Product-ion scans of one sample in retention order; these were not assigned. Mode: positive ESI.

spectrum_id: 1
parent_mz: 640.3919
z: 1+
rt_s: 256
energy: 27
peaks:
  84.071: 2
  104.069: 3
  110.924: 3
  111.091: 28
  113.100: 2
  156.112: 100
  182.203: 3
  293.208: 4
  397.707: 3
  409.490: 3
  620.915: 3

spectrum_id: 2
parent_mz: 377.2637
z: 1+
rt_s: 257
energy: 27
peaks:
  89.059: 2
  137.095: 1
  194.077: 1
  327.278: 1
  373.455: 1
  377.263: 100

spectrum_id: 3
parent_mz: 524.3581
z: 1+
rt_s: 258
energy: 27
peaks:
  86.096: 3
  88.039: 2
  104.106: 23
  105.110: 5
  155.009: 2
  167.979: 5
  184.072: 100
  185.076: 36
  186.076: 27
  265.253: 1
  339.287: 23
  377.264: 1
  405.778: 1
  463.217: 14
  506.348: 10
  524.359: 17

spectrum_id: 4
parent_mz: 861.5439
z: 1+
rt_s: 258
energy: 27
peaks:
  148.825: 3
  148.835: 3
  148.847: 4
  148.858: 2
  172.204: 1
  173.924: 1
  180.002: 1
  377.263: 2
  455.490: 1
  475.255: 1
  507.268: 100

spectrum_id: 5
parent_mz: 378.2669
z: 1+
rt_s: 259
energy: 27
peaks:
  107.867: 5
  189.196: 4
  225.811: 4
  378.267: 100

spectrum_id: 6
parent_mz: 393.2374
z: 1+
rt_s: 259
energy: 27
peaks:
  83.004: 5
  111.901: 6
  159.192: 6
  263.179: 9
  263.830: 5
  298.210: 6
  319.192: 8
  376.232: 10
  376.257: 100

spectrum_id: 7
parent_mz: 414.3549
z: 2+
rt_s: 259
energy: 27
peaks:
  76.853: 1
  85.028: 21
  89.186: 1
  90.976: 2
  169.166: 1
  169.175: 1
  173.502: 7
  176.330: 1
  197.072: 1
  214.375: 1
  220.933: 3
  227.091: 1
  253.250: 2
  263.479: 1
  278.892: 2
  355.282: 10
  407.104: 1
  410.443: 1
  414.355: 100
  444.486: 1
  742.624: 1
  749.813: 1

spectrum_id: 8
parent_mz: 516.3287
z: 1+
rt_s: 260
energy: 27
peaks:
  85.064: 4
  111.080: 7
  118.145: 3
  125.095: 3
  133.100: 100
  137.026: 3
  147.079: 4
  148.820: 4
  148.831: 5
  148.841: 10
  148.853: 7
  148.863: 4
  149.095: 24
  153.090: 13
  158.164: 3
  158.963: 4
  171.100: 24
  187.110: 5
  189.111: 22
  191.948: 4
  213.850: 3
  332.299: 4

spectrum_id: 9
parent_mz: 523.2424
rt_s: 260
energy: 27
peaks:
  86.096: 2
  104.106: 19
  105.110: 5
  184.072: 100
  185.076: 22
  505.345: 7
  523.242: 9

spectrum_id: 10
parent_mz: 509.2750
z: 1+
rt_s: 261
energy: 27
peaks:
  288.918: 1
  360.183: 1
  361.187: 1
  372.434: 1
  389.184: 1
  400.441: 1
  407.076: 1
  453.215: 1
  477.707: 1
  509.275: 100

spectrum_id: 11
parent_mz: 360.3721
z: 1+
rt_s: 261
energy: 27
peaks:
  342.362: 2
  360.372: 100

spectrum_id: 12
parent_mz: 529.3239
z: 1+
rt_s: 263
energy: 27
peaks:
  83.062: 8
  124.882: 8
  133.100: 100
  134.104: 11
  149.095: 17
  171.100: 19
  189.111: 16
  381.755: 10
  387.179: 10
  446.950: 9

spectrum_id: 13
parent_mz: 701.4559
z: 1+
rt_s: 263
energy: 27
peaks:
  77.015: 2
  77.939: 4
  77.941: 2
  133.909: 2
  184.072: 2
  298.902: 2
  333.201: 3
  335.217: 6
  389.227: 4
  391.243: 7
  495.336: 2
  507.160: 2
  556.086: 2
  601.366: 3
  639.266: 2
  701.455: 100

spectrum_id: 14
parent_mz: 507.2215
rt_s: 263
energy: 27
peaks:
  359.181: 100
  387.179: 34
  461.216: 17

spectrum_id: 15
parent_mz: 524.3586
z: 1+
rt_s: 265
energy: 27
peaks:
  86.096: 5
  94.104: 3
  104.106: 30
  105.110: 7
  167.978: 7
  172.921: 2
  184.072: 100
  185.076: 36
  186.076: 26
  258.075: 2
  281.313: 3
  339.287: 28
  377.264: 4
  463.217: 16
  470.137: 2
  471.168: 2
  481.227: 3
  506.350: 8
  524.358: 15

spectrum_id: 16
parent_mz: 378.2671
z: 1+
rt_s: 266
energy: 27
peaks:
  87.996: 5
  129.060: 5
  193.968: 5
  195.120: 5
  236.247: 5
  270.151: 5
  335.687: 5
  378.267: 100

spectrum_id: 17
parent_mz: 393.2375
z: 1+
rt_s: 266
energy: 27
peaks:
  84.057: 5
  187.857: 6
  376.257: 100

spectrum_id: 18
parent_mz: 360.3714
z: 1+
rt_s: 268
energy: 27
peaks:
  106.086: 1
  342.362: 2
  360.372: 100

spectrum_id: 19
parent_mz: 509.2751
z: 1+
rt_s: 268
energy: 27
peaks:
  89.951: 1
  113.033: 1
  118.023: 1
  282.019: 1
  360.185: 1
  361.187: 1
  440.479: 1
  453.214: 1
  509.275: 100

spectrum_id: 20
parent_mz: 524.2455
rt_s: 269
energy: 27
peaks:
  86.096: 4
  88.039: 4
  96.961: 2
  104.106: 21
  105.110: 4
  127.112: 2
  167.978: 4
  184.072: 100
  185.076: 21
  186.076: 18
  216.762: 3
  275.032: 3
  332.349: 3
  339.287: 30
  377.263: 4
  463.216: 15
  506.350: 8
  524.245: 23

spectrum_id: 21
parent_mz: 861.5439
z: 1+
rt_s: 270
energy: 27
peaks:
  112.076: 1
  145.909: 1
  149.919: 1
  184.072: 2
  312.206: 1
  377.264: 3
  407.484: 1
  507.268: 100
  529.854: 1
  564.696: 1
  725.780: 1

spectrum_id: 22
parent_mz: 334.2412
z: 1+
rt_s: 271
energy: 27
peaks:
  85.101: 8
  103.075: 7
  111.936: 5
  116.955: 5
  235.964: 6
  249.887: 5
  254.045: 6
  330.706: 5
  334.241: 100

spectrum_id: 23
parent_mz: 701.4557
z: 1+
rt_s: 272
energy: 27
peaks:
  77.939: 4
  77.941: 3
  85.026: 3
  143.062: 3
  245.140: 3
  329.686: 3
  333.201: 7
  335.218: 6
  381.311: 2
  389.229: 6
  391.244: 5
  406.926: 4
  406.959: 3
  598.534: 3
  701.456: 100

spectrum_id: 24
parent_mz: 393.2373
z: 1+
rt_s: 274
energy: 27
peaks:
  84.015: 6
  98.110: 6
  128.838: 6
  132.896: 6
  134.952: 5
  136.868: 6
  149.900: 5
  197.054: 5
  203.151: 5
  338.197: 6
  376.257: 100
  376.283: 9

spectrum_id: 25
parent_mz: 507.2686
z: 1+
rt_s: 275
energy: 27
peaks:
  359.181: 5
  507.268: 100

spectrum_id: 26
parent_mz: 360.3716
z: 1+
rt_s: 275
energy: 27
peaks:
  106.086: 1
  342.362: 2
  360.372: 100

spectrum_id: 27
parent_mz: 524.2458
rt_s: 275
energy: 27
peaks:
  94.910: 2
  104.106: 14
  105.110: 3
  124.859: 2
  155.009: 5
  184.072: 100
  185.075: 12
  186.076: 10
  279.926: 3
  339.287: 24
  373.372: 3
  377.264: 3
  463.217: 9
  506.348: 3
  524.247: 23

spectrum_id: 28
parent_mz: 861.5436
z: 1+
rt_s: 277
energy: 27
peaks:
  87.981: 1
  87.984: 1
  97.879: 1
  101.926: 1
  174.118: 1
  184.072: 2
  377.263: 5
  507.268: 100
  522.103: 1

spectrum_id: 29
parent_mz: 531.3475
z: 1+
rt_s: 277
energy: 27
peaks:
  81.069: 3
  85.064: 3
  109.064: 3
  111.080: 5
  118.045: 3
  127.075: 7
  133.100: 100
  134.104: 45
  149.095: 22
  150.098: 10
  153.090: 9
  171.101: 23
  172.104: 9
  189.111: 20
  190.114: 9
  295.219: 3
  308.933: 3
  333.240: 3
  335.071: 3
  507.316: 3
  525.791: 3

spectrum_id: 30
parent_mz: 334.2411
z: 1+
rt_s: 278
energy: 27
peaks:
  85.101: 7
  86.104: 8
  89.059: 5
  106.974: 5
  118.011: 4
  148.810: 5
  148.821: 7
  148.832: 8
  148.842: 16
  148.853: 9
  148.862: 5
  299.967: 5
  300.328: 5
  310.922: 6
  315.230: 5
  330.194: 5
  334.241: 100

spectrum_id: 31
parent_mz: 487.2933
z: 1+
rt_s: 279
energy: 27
peaks:
  91.053: 5
  92.057: 2
  111.080: 3
  133.100: 100
  134.104: 66
  135.107: 12
  147.080: 4
  149.095: 4
  150.098: 3
  153.090: 3
  154.093: 3
  171.101: 4
  172.103: 3
  220.933: 3
  254.730: 2
  282.905: 2
  319.107: 5
  323.931: 2
  375.169: 20
  393.182: 2
  409.061: 2
  431.232: 3

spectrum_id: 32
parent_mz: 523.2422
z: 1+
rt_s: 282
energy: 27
peaks:
  81.981: 1
  86.096: 2
  104.106: 24
  105.110: 6
  131.031: 1
  184.072: 100
  185.076: 21
  313.746: 2
  362.855: 2
  407.765: 2
  481.134: 2
  505.345: 9
  523.242: 95

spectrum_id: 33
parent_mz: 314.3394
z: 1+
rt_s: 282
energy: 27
peaks:
  296.329: 5
  314.339: 100

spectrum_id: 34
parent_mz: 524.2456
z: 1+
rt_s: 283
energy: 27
peaks:
  86.096: 2
  104.106: 1
  184.072: 100
  506.357: 2
  524.243: 2

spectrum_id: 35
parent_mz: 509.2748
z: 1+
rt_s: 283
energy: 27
peaks:
  192.984: 1
  205.058: 1
  354.251: 1
  359.183: 1
  360.184: 1
  361.186: 2
  406.032: 1
  406.101: 1
  458.889: 1
  509.275: 100

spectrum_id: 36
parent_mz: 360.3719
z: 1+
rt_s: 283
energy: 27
peaks:
  88.075: 1
  106.086: 1
  342.362: 2
  360.372: 100

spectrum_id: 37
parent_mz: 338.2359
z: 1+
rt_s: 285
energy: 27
peaks:
  81.069: 1
  83.085: 1
  95.085: 1
  97.101: 1
  107.085: 1
  109.100: 1
  111.080: 1
  111.116: 1
  111.882: 1
  121.100: 1
  130.141: 1
  135.116: 1
  149.095: 1
  149.131: 1
  150.098: 1
  193.935: 1
  303.304: 1
  321.315: 1
  335.741: 1
  338.236: 100

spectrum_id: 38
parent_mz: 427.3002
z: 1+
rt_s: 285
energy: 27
peaks:
  85.028: 7
  111.043: 2
  159.078: 1
  208.012: 2
  368.285: 3
  405.947: 2
  427.300: 100

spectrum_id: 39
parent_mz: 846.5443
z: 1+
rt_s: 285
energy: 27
peaks:
  86.096: 3
  124.999: 2
  148.832: 3
  148.841: 6
  148.853: 3
  148.863: 3
  184.072: 100
  198.219: 2
  270.823: 2
  345.426: 2
  455.684: 2
  535.118: 2
  755.985: 2
  759.636: 2

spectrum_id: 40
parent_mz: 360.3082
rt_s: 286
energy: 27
peaks:
  88.075: 23
  91.878: 21
  203.126: 33
  342.361: 100
  345.712: 22

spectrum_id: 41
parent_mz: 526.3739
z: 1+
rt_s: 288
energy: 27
peaks:
  86.096: 2
  89.059: 15
  133.085: 16
  177.111: 4
  184.072: 100
  185.076: 37
  186.076: 26
  327.199: 10
  354.252: 2
  409.400: 1
  508.363: 3
  526.373: 4

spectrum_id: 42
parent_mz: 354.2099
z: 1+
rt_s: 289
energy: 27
peaks:
  103.075: 100
  181.221: 25
  287.875: 25
  336.326: 36

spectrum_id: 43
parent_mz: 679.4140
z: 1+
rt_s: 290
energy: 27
peaks:
  401.228: 1
  679.414: 100

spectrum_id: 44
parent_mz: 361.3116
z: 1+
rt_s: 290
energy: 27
peaks:
  135.991: 35
  161.032: 31
  187.101: 34
  255.230: 100
  278.964: 36
  288.921: 35
  298.785: 38
  320.029: 41

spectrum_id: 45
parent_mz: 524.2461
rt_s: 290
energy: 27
peaks:
  86.096: 1
  104.106: 1
  184.072: 100
  506.357: 2

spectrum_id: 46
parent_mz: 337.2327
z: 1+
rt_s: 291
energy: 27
peaks:
  337.185: 1
  337.194: 1
  337.233: 100
  337.281: 1

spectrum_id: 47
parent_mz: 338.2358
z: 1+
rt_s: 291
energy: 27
peaks:
  81.069: 1
  83.085: 1
  95.085: 1
  97.064: 1
  97.100: 1
  109.100: 1
  111.116: 1
  123.116: 1
  135.116: 1
  149.131: 1
  303.302: 1
  321.313: 1
  338.236: 100

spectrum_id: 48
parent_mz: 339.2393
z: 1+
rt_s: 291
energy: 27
peaks:
  83.971: 2
  95.085: 4
  105.022: 3
  202.255: 3
  223.005: 3
  339.238: 100

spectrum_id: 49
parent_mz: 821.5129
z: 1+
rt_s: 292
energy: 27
peaks:
  101.103: 4
  112.953: 3
  133.085: 4
  198.860: 3
  256.053: 3
  280.181: 3
  281.006: 3
  337.232: 37
  407.205: 3
  407.243: 3
  438.984: 3
  486.353: 3
  507.268: 100

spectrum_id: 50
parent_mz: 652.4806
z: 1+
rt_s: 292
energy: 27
peaks:
  89.059: 6
  129.137: 3
  132.998: 3
  133.085: 3
  135.952: 3
  269.077: 3
  269.921: 3
  337.232: 92
  338.236: 100
  402.161: 3
  407.660: 3
  514.376: 3

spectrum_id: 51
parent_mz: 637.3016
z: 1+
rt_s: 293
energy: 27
peaks:
  147.116: 1
  337.021: 7
  393.084: 11
  469.115: 7
  525.177: 46
  581.239: 100
  637.301: 16

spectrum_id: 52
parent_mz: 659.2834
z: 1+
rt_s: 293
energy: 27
peaks:
  89.059: 1
  133.085: 1
  659.283: 100

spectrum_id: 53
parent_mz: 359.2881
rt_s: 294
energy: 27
peaks:
  88.075: 29
  106.086: 47
  341.358: 100

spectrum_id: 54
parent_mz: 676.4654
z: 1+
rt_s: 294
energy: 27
peaks:
  184.072: 25
  267.121: 77
  268.124: 68
  269.127: 36
  323.183: 70
  324.186: 100
  325.189: 54
  415.173: 23
  416.175: 61
  417.178: 60
  433.183: 14
  434.187: 25
  435.188: 26
  471.237: 8
  472.237: 30
  473.240: 54
  490.249: 18
  491.250: 19
  527.298: 11
  528.300: 43
  529.303: 86
  585.366: 13

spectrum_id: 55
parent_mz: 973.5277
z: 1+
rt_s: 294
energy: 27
peaks:
  337.233: 100
  659.283: 19

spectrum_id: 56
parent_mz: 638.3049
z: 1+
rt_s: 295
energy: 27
peaks:
  147.116: 1
  239.045: 1
  337.021: 5
  338.025: 2
  393.084: 8
  394.087: 5
  469.115: 3
  470.117: 4
  525.177: 14
  526.180: 39
  581.239: 15
  582.243: 100
  638.305: 20

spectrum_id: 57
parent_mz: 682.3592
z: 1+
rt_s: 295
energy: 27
peaks:
  125.951: 3
  146.981: 6
  151.116: 3
  156.117: 3
  157.053: 3
  184.072: 8
  193.178: 3
  410.476: 3
  487.276: 12
  525.177: 21
  539.877: 3
  546.349: 9
  581.239: 100
  595.315: 3
  637.301: 77
  682.362: 4

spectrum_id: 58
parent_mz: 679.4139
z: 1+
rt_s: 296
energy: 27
peaks:
  679.278: 1
  679.304: 1
  679.414: 100
  679.523: 1
  679.550: 1

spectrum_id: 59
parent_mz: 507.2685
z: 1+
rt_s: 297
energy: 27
peaks:
  359.180: 4
  507.268: 100

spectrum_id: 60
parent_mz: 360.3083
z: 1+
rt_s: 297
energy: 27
peaks:
  97.126: 35
  141.970: 31
  162.124: 33
  206.814: 38
  234.223: 39
  322.743: 39
  342.361: 100

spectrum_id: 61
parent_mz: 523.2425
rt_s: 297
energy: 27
peaks:
  104.106: 13
  177.967: 3
  184.072: 100
  185.076: 22
  254.891: 3
  307.343: 3
  407.826: 3
  432.496: 3
  505.346: 6
  523.244: 21

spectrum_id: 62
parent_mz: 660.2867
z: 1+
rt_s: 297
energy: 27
peaks:
  89.059: 1
  660.287: 100

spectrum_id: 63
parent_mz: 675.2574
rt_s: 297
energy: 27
peaks:
  149.059: 3
  219.172: 3
  267.121: 100
  268.124: 53
  323.183: 96
  324.187: 76
  379.245: 6
  380.248: 4
  415.172: 50
  416.176: 60
  433.183: 29
  434.186: 36
  471.235: 29
  472.238: 58
  489.246: 8
  490.249: 19
  527.297: 21
  528.300: 76
  546.310: 7
  584.362: 9
  640.423: 4
  675.256: 10

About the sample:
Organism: Helicoverpa armigera
Acquired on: Thermo Fusion Tribrid Orbitrap
Study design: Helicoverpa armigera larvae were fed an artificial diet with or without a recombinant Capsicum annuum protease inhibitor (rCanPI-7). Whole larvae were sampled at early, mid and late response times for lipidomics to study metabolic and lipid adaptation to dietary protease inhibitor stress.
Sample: medium: artificial diet; treatment: artificial diet (control); time: early response (0.5-6 h); material: whole larvae; method: positive mode
Project: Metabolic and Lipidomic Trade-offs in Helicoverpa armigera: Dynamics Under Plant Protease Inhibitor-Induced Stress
